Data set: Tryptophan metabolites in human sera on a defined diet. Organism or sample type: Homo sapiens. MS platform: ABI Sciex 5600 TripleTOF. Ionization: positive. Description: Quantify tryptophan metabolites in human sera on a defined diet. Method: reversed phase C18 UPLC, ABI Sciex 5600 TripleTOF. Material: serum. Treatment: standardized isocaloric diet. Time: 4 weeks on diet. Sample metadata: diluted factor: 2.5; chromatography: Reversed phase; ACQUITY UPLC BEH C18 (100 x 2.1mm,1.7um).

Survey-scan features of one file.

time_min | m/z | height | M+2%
9.05 | 85.071 | 4.8e2 | -
9.05 | 137.145 | 3.2e2 | -
9.05 | 81.076 | 3.1e2 | -
9.05 | 121.111 | 2.8e2 | -
9.05 | 238.144 | 2.1e2 | -
9.05 | 123.128 | 2.0e2 | -
9.05 | 257.161 | 1.2e2 | -
9.05 | 119.570 | 1.2e2 | -
9.05 | 191.124 | 8.8e1 | -
9.05 | 67.032 | 7.7e1 | -
9.05 | 90.954 | 5.9e1 | -
9.05 | 83.055 | 5.4e1 | -
9.05 | 116.080 | 5.3e1 | -
9.05 | 82.020 | 5.1e1 | -
9.09 | 213.170 | 4.2e2 | -
9.09 | 299.113 | 4.2e2 | -
9.09 | 285.200 | 3.2e2 | -
9.09 | 215.149 | 3.1e2 | -
9.09 | 419.310 | 2.8e2 | -
9.09 | 137.108 | 2.5e2 | -
9.09 | 195.122 | 2.4e2 | -
9.09 | 177.111 | 2.1e2 | -
9.09 | 141.105 | 2.0e2 | -
9.09 | 169.103 | 1.7e2 | -
9.09 | 251.154 | 1.6e2 | -
9.09 | 420.314 | 1.4e2 | -
9.09 | 105.078 | 1.4e2 | -
9.09 | 249.174 | 1.2e2 | -
9.09 | 139.088 | 1.2e2 | -
9.09 | 132.014 | 9.6e1 | -
9.09 | 138.068 | 9.3e1 | -
9.09 | 178.139 | 8.1e1 | -
9.09 | 172.009 | 8.0e1 | -
9.09 | 167.933 | 7.9e1 | -
9.09 | 127.087 | 7.7e1 | -
9.09 | 188.072 | 7.3e1 | -
9.09 | 171.097 | 6.0e1 | -
9.12 | 80.055 | 3.7e2 | -
9.12 | 186.974 | 3.2e2 | -
9.12 | 195.932 | 2.7e2 | -
9.12 | 199.116 | 1.3e2 | -
9.12 | 235.119 | 1.3e2 | -
9.12 | 172.994 | 9.3e1 | -
9.12 | 209.103 | 7.8e1 | -
9.12 | 123.110 | 7.1e1 | -
9.12 | 197.934 | 6.9e1 | -
9.12 | 87.949 | 6.6e1 | -
9.12 | 175.994 | 6.3e1 | -
9.12 | 133.040 | 4.8e1 | -
9.12 | 199.189 | 4.5e1 | -
9.16 | 463.342 | 6.3e2 | -
9.16 | 143.972 | 3.8e2 | -
9.16 | 296.178 | 3.7e2 | -
9.16 | 97.972 | 3.1e2 | -
9.16 | 157.137 | 3.1e2 | -
9.16 | 279.123 | 3.0e2 | -
9.16 | 128.962 | 2.9e2 | -
9.16 | 128.980 | 2.8e2 | -
9.16 | 181.102 | 2.7e2 | -
9.16 | 283.216 | 2.6e2 | -
9.16 | 98.991 | 2.5e2 | -
9.16 | 169.138 | 2.3e2 | -
9.16 | 156.980 | 2.2e2 | -
9.16 | 101.970 | 2.0e2 | -
9.16 | 132.077 | 1.8e2 | -
9.16 | 97.962 | 1.8e2 | -
9.16 | 303.917 | 1.8e2 | -
9.16 | 161.077 | 1.7e2 | -
9.16 | 305.195 | 1.6e2 | -
9.16 | 182.978 | 1.4e2 | -
9.16 | 355.111 | 1.3e2 | -
9.16 | 115.100 | 1.2e2 | -
9.16 | 102.099 | 1.1e2 | -
9.16 | 91.512 | 9.7e1 | -
9.16 | 86.066 | 8.3e1 | -
9.16 | 263.152 | 7.3e1 | -
9.16 | 108.971 | 7.0e1 | -
9.20 | 193.105 | 4.0e2 | -
9.20 | 359.243 | 1.0e2 | -
9.20 | 186.240 | 4.6e1 | -
9.24 | 241.170 | 3.1e2 | -
9.28 | 379.299 | 7.8e2 | -
9.28 | 281.166 | 3.3e2 | -
9.28 | 137.073 | 1.2e2 | -
9.28 | 167.086 | 8.9e1 | -
9.28 | 100.120 | 5.9e1 | -
9.28 | 111.053 | 5.7e1 | -
9.32 | 273.199 | 5.6e2 | -
9.32 | 255.187 | 4.3e2 | -
9.32 | 187.079 | 3.5e2 | -
9.32 | 213.133 | 2.3e2 | -
9.32 | 99.976 | 2.1e2 | -
9.32 | 132.077 | 2.0e2 | -
9.32 | 111.089 | 1.8e2 | -
9.32 | 110.017 | 1.0e2 | -
9.32 | 125.997 | 9.6e1 | -
9.32 | 102.020 | 9.1e1 | -
9.32 | 155.085 | 8.9e1 | -
9.35 | 177.144 | 2.6e2 | -
9.35 | 371.143 | 1.1e2 | -
9.43 | 253.168 | 6.7e2 | -
9.43 | 315.213 | 5.5e2 | -
9.43 | 87.050 | 4.7e2 | -
9.43 | 241.167 | 4.5e2 | -
9.43 | 172.150 | 4.1e2 | -
9.43 | 209.138 | 3.4e2 | -
9.43 | 126.973 | 3.4e2 | -
9.43 | 183.120 | 3.2e2 | -
9.43 | 293.169 | 3.0e2 | -
9.43 | 171.013 | 1.2e2 | -
9.43 | 270.308 | 1.0e2 | -
9.43 | 239.151 | 5.8e1 | -
9.43 | 228.221 | 5.7e1 | -
9.43 | 142.136 | 5.4e1 | -
9.51 | 302.172 | 5.3e2 | -
9.51 | 311.180 | 8.3e1 | -
9.55 | 270.235 | 5.3e2 | -
9.55 | 214.203 | 1.3e2 | -
9.55 | 197.172 | 7.2e1 | -
9.58 | 232.162 | 5.5e2 | -
9.58 | 310.233 | 1.9e2 | -
9.58 | 197.138 | 1.3e2 | -
9.58 | 201.184 | 8.0e1 | -
9.58 | 68.998 | 6.3e1 | -
9.58 | 96.051 | 5.2e1 | -
9.62 | 249.137 | 1.8e2 | -
9.62 | 157.980 | 1.4e2 | -
9.62 | 253.136 | 1.3e2 | -
9.62 | 161.028 | 1.3e2 | -
9.62 | 158.017 | 1.1e2 | -
9.62 | 237.133 | 8.3e1 | -
9.62 | 252.130 | 7.8e1 | -
9.66 | 155.121 | 6.5e2 | -
9.66 | 207.158 | 5.0e2 | -
9.66 | 69.998 | 2.1e2 | -
9.66 | 69.049 | 1.9e2 | -
9.66 | 195.118 | 1.6e2 | -
9.66 | 67.033 | 6.3e1 | -
9.66 | 134.083 | 5.0e1 | -
9.70 | 250.169 | 6.7e2 | -
9.70 | 139.088 | 5.6e2 | -
9.70 | 137.108 | 5.1e2 | -
9.70 | 118.096 | 4.1e2 | -
9.70 | 220.202 | 3.7e2 | -
9.70 | 251.154 | 3.5e2 | -
9.70 | 235.158 | 3.4e2 | -
9.70 | 221.175 | 3.1e2 | -
9.70 | 221.139 | 2.8e2 | -
9.70 | 151.125 | 2.4e2 | -
9.70 | 95.093 | 2.3e2 | -
9.70 | 156.120 | 2.2e2 | -
9.70 | 113.043 | 2.0e2 | -
9.70 | 91.061 | 1.9e2 | -
9.70 | 336.167 | 1.8e2 | -
9.70 | 333.182 | 1.8e2 | -
9.70 | 223.088 | 1.5e2 | -
9.70 | 84.050 | 1.5e2 | -
9.70 | 131.979 | 1.4e2 | -
9.70 | 99.957 | 1.2e2 | -
9.70 | 277.173 | 1.2e2 | -
9.70 | 195.155 | 1.0e2 | -
9.70 | 99.052 | 9.9e1 | -
9.70 | 161.110 | 6.3e1 | -
9.74 | 117.945 | 7.4e2 | -
9.74 | 341.232 | 3.3e2 | -
9.74 | 53.017 | 3.1e2 | -
9.74 | 305.229 | 2.0e2 | -
9.74 | 353.232 | 1.0e2 | -
9.74 | 384.339 | 9.3e1 | -
9.74 | 74.065 | 7.6e1 | -
9.74 | 256.292 | 5.6e1 | -
9.81 | 55.011 | 2.7e2 | -
9.81 | 191.125 | 2.7e2 | -
9.81 | 165.107 | 1.4e2 | -
9.81 | 53.847 | 9.2e1 | -
9.81 | 144.079 | 8.4e1 | -
9.85 | 89.946 | 5.3e2 | -
9.85 | 343.191 | 5.0e2 | -
9.85 | 97.974 | 4.4e2 | -
9.85 | 143.971 | 3.6e2 | -
9.85 | 141.971 | 3.4e2 | -
9.85 | 300.176 | 2.6e2 | -
9.85 | 187.078 | 2.6e2 | -
9.85 | 114.980 | 2.5e2 | -
9.85 | 389.295 | 2.5e2 | -
9.85 | 142.979 | 2.4e2 | -
9.85 | 150.141 | 2.3e2 | -
9.85 | 223.156 | 2.2e2 | -
9.85 | 127.052 | 2.0e2 | -
9.85 | 172.994 | 2.0e2 | -
9.85 | 136.124 | 1.9e2 | -
9.85 | 209.137 | 1.7e2 | -
9.85 | 122.975 | 1.7e2 | -
9.85 | 94.973 | 1.6e2 | -
9.85 | 94.072 | 1.6e2 | -
9.85 | 233.137 | 1.6e2 | -
9.85 | 167.933 | 1.5e2 | -
9.85 | 158.132 | 1.5e2 | -
9.85 | 130.097 | 1.4e2 | -
9.85 | 128.084 | 1.4e2 | -
9.85 | 116.985 | 1.4e2 | -
9.85 | 100.083 | 1.3e2 | -
9.85 | 234.116 | 1.2e2 | -
9.85 | 81.075 | 1.2e2 | -
9.85 | 104.080 | 6.5e1 | -
9.85 | 138.000 | 5.6e1 | -
9.85 | 258.197 | 5.3e1 | -
9.89 | 139.124 | 5.5e2 | -
9.89 | 305.169 | 4.1e2 | -
9.89 | 369.228 | 3.9e2 | -
9.89 | 121.111 | 2.5e2 | -
9.89 | 239.187 | 2.3e2 | -
9.89 | 323.186 | 1.7e2 | -
9.89 | 207.121 | 1.2e2 | -
9.89 | 353.357 | 9.6e1 | -
9.97 | 153.105 | 7.5e2 | -
9.97 | 331.246 | 5.5e2 | -
9.97 | 236.190 | 3.6e2 | -
9.97 | 145.063 | 8.6e1 | -
9.97 | 83.946 | 4.2e1 | -
10.01 | 124.976 | 7.5e2 | -
10.01 | 157.137 | 5.8e2 | -
10.01 | 107.094 | 4.9e2 | -
10.01 | 97.109 | 4.6e2 | -
10.01 | 171.117 | 4.4e2 | -
10.01 | 335.162 | 4.3e2 | -
10.01 | 210.132 | 4.2e2 | -
10.01 | 263.154 | 4.2e2 | -
10.01 | 371.356 | 4.0e2 | -
10.01 | 267.186 | 3.8e2 | -
10.01 | 109.110 | 3.7e2 | -
10.01 | 126.973 | 3.6e2 | -
10.01 | 156.124 | 3.3e2 | -
10.01 | 355.149 | 3.2e2 | -
10.01 | 93.077 | 3.1e2 | -
10.01 | 170.134 | 3.0e2 | -
10.01 | 100.964 | 2.9e2 | -
10.01 | 269.168 | 2.8e2 | -
10.01 | 167.123 | 2.5e2 | -
10.01 | 193.140 | 2.5e2 | -
10.01 | 211.154 | 2.5e2 | -
10.01 | 120.092 | 2.3e2 | -
10.01 | 97.962 | 2.2e2 | -
10.01 | 145.967 | 2.2e2 | -
10.01 | 140.082 | 2.1e2 | -
10.01 | 144.114 | 1.8e2 | -
10.01 | 110.969 | 1.4e2 | -
10.01 | 123.065 | 1.4e2 | -
10.01 | 184.902 | 1.4e2 | -
10.01 | 125.975 | 1.3e2 | -
10.01 | 104.018 | 1.1e2 | -
10.01 | 183.122 | 1.0e2 | -
10.01 | 143.047 | 1.0e2 | -
10.01 | 175.054 | 9.0e1 | -
10.01 | 86.066 | 7.2e1 | -
10.01 | 81.944 | 7.0e1 | -
10.01 | 309.235 | 6.0e1 | -
10.04 | 355.212 | 7.0e2 | -
10.04 | 315.214 | 6.4e2 | -
10.04 | 98.969 | 6.4e2 | -
10.04 | 373.228 | 5.9e2 | -
10.04 | 145.943 | 5.7e2 | -
10.04 | 223.192 | 3.3e2 | -
10.04 | 433.326 | 2.4e2 | -
10.04 | 84.003 | 1.9e2 | -
10.04 | 235.192 | 1.5e2 | -
10.04 | 97.072 | 1.5e2 | -
10.04 | 296.216 | 1.3e2 | -
10.04 | 250.204 | 9.5e1 | -
10.04 | 247.159 | 9.0e1 | -
10.04 | 252.186 | 8.9e1 | -
10.04 | 274.121 | 8.4e1 | -
10.04 | 182.979 | 8.3e1 | -
10.04 | 197.140 | 7.4e1 | -
10.04 | 73.949 | 5.4e1 | -
10.08 | 310.199 | 6.2e2 | -
10.08 | 307.185 | 5.5e2 | -
10.08 | 149.037 | 5.4e2 | -
10.08 | 341.134 | 4.8e2 | -
10.08 | 113.972 | 4.8e2 | -
10.08 | 325.200 | 4.5e2 | -
10.08 | 236.963 | 4.5e2 | -
10.08 | 200.185 | 4.0e2 | -
10.08 | 352.351 | 3.7e2 | -
10.08 | 118.133 | 3.6e2 | -
10.08 | 130.061 | 3.5e2 | -
10.08 | 310.268 | 2.9e2 | -
10.08 | 351.345 | 2.9e2 | -
10.08 | 179.124 | 2.9e2 | -
10.08 | 117.969 | 2.6e2 | -
10.08 | 264.184 | 2.5e2 | -
10.08 | 237.137 | 2.4e2 | -
10.08 | 190.952 | 2.2e2 | -
10.08 | 155.097 | 2.1e2 | -
10.08 | 110.069 | 2.0e2 | -
10.08 | 103.964 | 1.9e2 | -
10.08 | 327.114 | 1.9e2 | -
10.08 | 90.514 | 1.9e2 | -
10.08 | 281.166 | 1.8e2 | -
10.08 | 109.074 | 1.7e2 | -
10.08 | 56.968 | 1.5e2 | -
10.08 | 197.102 | 1.5e2 | -
10.08 | 270.308 | 1.4e2 | -
10.08 | 455.371 | 1.3e2 | -
10.08 | 253.132 | 1.3e2 | -
10.08 | 132.016 | 1.2e2 | -
10.08 | 193.104 | 1.2e2 | -
10.08 | 170.112 | 8.2e1 | -
10.12 | 401.262 | 3.4e2 | -
10.12 | 294.237 | 1.2e2 | -
10.12 | 302.176 | 1.0e2 | -
10.16 | 235.154 | 9.4e1 | -
10.20 | 341.282 | 6.3e2 | -
10.20 | 188.147 | 3.6e2 | -
10.24 | 367.259 | 4.2e2 | -
10.24 | 274.119 | 1.2e2 | -
10.24 | 323.181 | 1.2e2 | -
10.24 | 325.284 | 1.2e2 | -
10.27 | 375.274 | 4.8e2 | -
10.27 | 345.228 | 2.2e2 | -
10.27 | 478.362 | 1.2e2 | -
10.31 | 273.199 | 7.1e2 | -
10.31 | 229.167 | 6.4e2 | -
10.31 | 151.089 | 5.2e2 | -
10.31 | 287.218 | 3.9e2 | -
10.31 | 219.197 | 3.2e2 | -
10.31 | 293.169 | 2.7e2 | -
10.31 | 350.293 | 2.5e2 | -
10.31 | 477.357 | 2.2e2 | -
10.31 | 107.094 | 2.1e2 | -
10.31 | 301.177 | 2.0e2 | -
10.31 | 297.200 | 1.4e2 | -
10.31 | 311.182 | 1.2e2 | -
10.31 | 239.262 | 9.3e1 | -
10.31 | 225.068 | 8.0e1 | -
10.31 | 155.017 | 7.8e1 | -
10.35 | 383.248 | 3.3e2 | -
10.35 | 223.155 | 2.3e2 | -
10.35 | 271.182 | 1.4e2 | -
10.35 | 169.102 | 1.4e2 | -
10.39 | 330.301 | 5.0e2 | -
10.39 | 252.162 | 4.2e2 | -
10.39 | 129.065 | 3.1e2 | -
10.39 | 239.114 | 1.8e2 | -
10.43 | 298.165 | 3.0e2 | -
10.43 | 137.144 | 2.8e2 | -
10.43 | 81.076 | 2.6e2 | -
10.43 | 126.579 | 2.5e2 | -
10.43 | 119.095 | 2.4e2 | -
10.43 | 133.112 | 2.4e2 | -
10.43 | 359.247 | 2.3e2 | -
10.43 | 369.269 | 2.3e2 | -
10.43 | 247.158 | 1.9e2 | -
10.43 | 135.130 | 1.9e2 | -
10.43 | 105.079 | 1.8e2 | -
10.43 | 397.274 | 1.7e2 | -
10.43 | 121.112 | 1.5e2 | -
10.43 | 97.072 | 1.5e2 | -
10.43 | 236.965 | 1.4e2 | -
10.43 | 115.085 | 9.6e1 | -
10.43 | 234.112 | 9.5e1 | -
10.43 | 70.996 | 8.5e1 | -
10.43 | 103.964 | 6.3e1 | -
10.47 | 359.277 | 7.5e2 | -
10.47 | 213.169 | 4.7e2 | -
10.47 | 213.530 | 3.4e2 | -
10.47 | 373.264 | 2.8e2 | -
10.47 | 265.171 | 2.2e2 | -
10.47 | 195.139 | 2.1e2 | -
10.47 | 209.176 | 2.0e2 | -
10.47 | 163.128 | 1.9e2 | -
10.47 | 123.092 | 1.8e2 | -
10.47 | 263.154 | 1.1e2 | -
10.47 | 128.981 | 9.2e1 | -
10.50 | 291.189 | 2.3e2 | -
10.50 | 308.250 | 1.9e2 | -
10.50 | 241.129 | 1.3e2 | -
10.50 | 123.065 | 1.1e2 | -
10.50 | 311.218 | 1.1e2 | -
10.50 | 85.001 | 8.1e1 | -
10.50 | 116.985 | 7.4e1 | -
10.54 | 217.127 | 5.5e2 | -
10.54 | 100.965 | 4.3e2 | -
10.54 | 261.141 | 4.2e2 | -
10.54 | 186.975 | 3.8e2 | -
10.54 | 253.169 | 3.5e2 | -
10.54 | 305.191 | 2.6e2 | -
10.54 | 111.054 | 2.1e2 | -
10.58 | 241.278 | 2.1e2 | -
10.58 | 397.317 | 1.5e2 | -
10.58 | 211.155 | 1.5e2 | -
10.58 | 381.232 | 1.3e2 | -
10.58 | 414.352 | 1.2e2 | -
10.58 | 241.134 | 1.1e2 | -
10.58 | 355.109 | 9.5e1 | -
10.58 | 110.018 | 7.0e1 | -
10.62 | 253.206 | 1.8e2 | -
10.62 | 296.190 | 1.6e2 | -
10.62 | 185.134 | 1.5e2 | -
10.62 | 367.340 | 1.4e2 | -
